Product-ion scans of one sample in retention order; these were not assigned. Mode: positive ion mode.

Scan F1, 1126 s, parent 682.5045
68.9804 5
95.0890 10
109.0987 20
149.1297 6
149.1604 6
150.1075 6
151.0533 7
159.1280 5
177.1639 60
189.1607 21
190.1673 5
195.1754 17
196.1774 5
199.1683 7
203.1776 12
217.1550 10
229.2619 6
255.1969 6
263.1544 5
264.1720 5
283.2010 5
327.2260 7
391.3268 7
407.3351 6
409.3411 12
419.3184 6
420.3289 13
420.4031 7
425.3594 6
437.3357 90
438.3380 33
438.4052 10
439.3505 8
455.3489 100
456.3529 26
457.3707 5

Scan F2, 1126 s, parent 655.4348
119.0840 8
131.0881 8
145.1031 13
157.1625 6
159.1167 23
160.1172 8
161.1364 8
173.1333 7
183.1213 7
185.1216 10
185.1616 7
187.1511 11
189.1647 5
195.1133 6
199.1416 9
200.1638 6
209.1427 7
213.1538 5
227.1872 6
263.1829 5
265.1878 13
281.1992 6
283.2088 13
284.2034 7
287.1923 6
297.1830 8
299.1962 30
300.2054 12
301.2127 100
302.2190 25
303.2262 13
564.4811 5
565.3818 5
601.3990 9
602.4346 5
619.4567 8

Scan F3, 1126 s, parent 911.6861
95.0843 3
109.1032 5
133.1029 4
135.1181 5
149.1317 4
167.1404 4
175.1487 5
177.1611 19
189.1625 9
190.1661 3
195.1914 5
203.1814 13
217.1746 5
222.1780 3
271.1591 4
353.2990 4
381.3141 7
393.3477 14
394.3624 6
394.4214 3
403.3485 4
409.3465 5
410.3533 6
419.3208 5
420.3320 4
421.3454 60
422.3517 22
437.3441 45
438.3427 20
439.3499 100
440.3587 19
440.4231 11
455.3488 60
456.3543 32
457.3664 13
488.5865 4

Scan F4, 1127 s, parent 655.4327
81.0683 9
85.0629 6
105.0687 9
119.0907 5
145.1002 8
159.1138 37
160.1263 6
161.1547 5
163.1592 6
185.1255 7
186.1425 11
187.1454 7
193.1428 6
199.1520 5
201.1329 6
209.1460 5
227.1688 5
255.2065 6
265.1869 13
271.2190 5
273.2195 10
283.2020 19
284.2037 5
285.2165 10
299.2042 15
301.2144 100
302.2185 23
303.2295 16
304.2772 5
313.2288 6
319.2321 7
601.4206 6
602.4305 8
603.4384 5
619.4324 7
620.4203 5

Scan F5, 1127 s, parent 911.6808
149.1362 5
177.1662 21
189.1617 16
195.1734 33
203.1804 14
207.1748 10
217.1692 8
245.1773 6
299.3425 5
381.3491 7
393.3488 18
397.3341 6
403.3561 6
409.3474 7
410.3708 6
421.3465 57
422.3440 19
437.3374 43
437.4236 16
438.3497 20
439.3575 100
439.4927 7
440.3577 38
455.3479 67
455.4781 11
456.3518 49
457.3539 13
458.3675 6
459.3839 6
586.6595 7
757.4544 6

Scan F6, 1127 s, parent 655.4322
95.0862 7
119.1038 7
121.0938 7
141.0963 5
145.0984 11
147.1116 4
159.1145 20
161.1285 5
171.1184 5
173.1290 7
181.0641 5
185.1323 6
187.1430 6
217.1887 4
223.1951 6
227.1745 5
255.2080 7
257.1744 5
263.1791 6
265.1955 12
281.1921 4
282.1887 6
283.2015 11
284.2187 4
285.2148 4
287.1915 6
287.2435 5
299.1968 15
301.2174 100
302.2203 23
303.2341 12
317.2021 5
319.2121 5
565.4659 4
601.4200 6
619.4125 6

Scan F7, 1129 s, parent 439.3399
81.0697 32
83.0473 28
93.0695 21
95.0847 79
99.0799 100
107.0860 41
109.1009 76
119.0827 35
121.1009 56
123.1171 71
125.0950 23
133.1035 22
135.1154 81
147.1157 33
149.1316 52
159.1167 76
161.1319 44
163.1483 41
173.1358 32
175.1469 83
177.1599 48
187.1485 45
189.1622 24
199.1483 31
201.1630 43
203.1776 26
205.1554 96
206.1636 32
215.1780 59
217.1574 73
219.1731 33
231.1790 20
233.1886 28
381.3102 46
382.3154 26
421.3505 32

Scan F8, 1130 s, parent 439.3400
81.0687 26
83.0481 20
95.0849 68
97.0628 28
99.0805 100
107.0854 46
109.0997 61
119.0824 39
121.1001 51
123.1160 56
133.0998 34
135.1149 47
145.1019 22
147.1149 29
149.1302 47
159.1163 74
161.1330 36
163.1455 35
173.1359 28
175.1456 68
177.1279 23
177.1621 42
187.1474 40
189.1626 52
191.1748 32
201.1612 48
203.1782 26
205.1590 56
215.1756 47
217.1582 94
217.1931 38
219.1747 23
233.1880 36
235.2008 20
381.3188 47
421.3461 33

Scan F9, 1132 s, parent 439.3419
81.0671 28
83.0483 17
95.0854 54
99.0801 100
107.0853 25
109.1026 54
119.0849 33
121.1009 39
123.1163 30
125.0919 24
133.1009 33
135.1147 43
147.1173 38
149.1307 24
159.1169 59
161.1318 56
163.1440 23
175.1495 58
177.1259 26
177.1621 17
187.1482 25
189.1630 29
191.1762 26
199.1458 34
201.1632 39
203.1758 19
205.1594 77
215.1797 45
217.1566 83
217.1887 42
219.1715 26
231.1727 21
233.1868 30
381.3159 43
382.3136 17
421.3422 44

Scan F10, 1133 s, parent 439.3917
81.0677 32
83.0507 27
95.0844 48
97.0633 21
99.0801 100
107.0834 53
109.1013 49
119.0839 38
121.0996 34
123.1180 31
125.0942 26
133.1003 23
135.1149 46
139.1089 21
147.1151 28
149.1308 33
159.1161 72
161.1305 38
163.1453 38
173.1292 19
175.1474 77
177.1271 19
177.1605 38
187.1445 39
189.1622 38
191.1761 37
201.1625 39
205.1592 81
207.1696 21
215.1791 37
217.1591 66
219.1725 21
233.1909 31
235.2075 29
381.3136 61
421.3387 27

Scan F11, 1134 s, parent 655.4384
81.0685 4
119.0813 5
134.1037 4
145.0963 12
159.1155 22
160.1438 4
169.0982 7
183.1173 7
185.1320 8
187.1479 5
195.1296 4
197.1312 5
201.1582 4
227.1364 4
255.2098 6
265.1943 9
266.1935 5
273.2280 6
281.1924 8
282.1847 5
283.2025 13
284.2097 5
299.2029 21
300.1998 6
301.2157 100
302.2163 21
303.2324 13
313.2110 7
317.2096 14
319.2242 4
337.2221 5
343.2807 4
554.3176 4
583.4185 4
601.4395 6
602.4066 4

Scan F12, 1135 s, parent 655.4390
95.0851 4
119.0855 3
131.0814 4
133.0976 4
145.1010 8
159.1160 26
160.1257 3
173.1313 5
185.1310 5
187.1468 4
209.1538 4
213.1566 5
245.1481 4
253.1940 3
255.2067 6
255.2348 6
263.1834 4
265.1984 10
273.2242 5
281.1825 5
283.2027 23
284.2049 5
287.2011 5
299.1982 20
300.2228 4
301.2150 100
302.2215 14
303.2253 11
313.2143 4
317.2088 4
319.2233 6
336.2320 4
601.4180 6
602.4209 4
619.4243 4
619.4745 4

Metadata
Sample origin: Eremophila flabellata
MS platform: micrOTOF-Q II
Phylogenetic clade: h12
Material: leaf extract
Setting: eremean
Title: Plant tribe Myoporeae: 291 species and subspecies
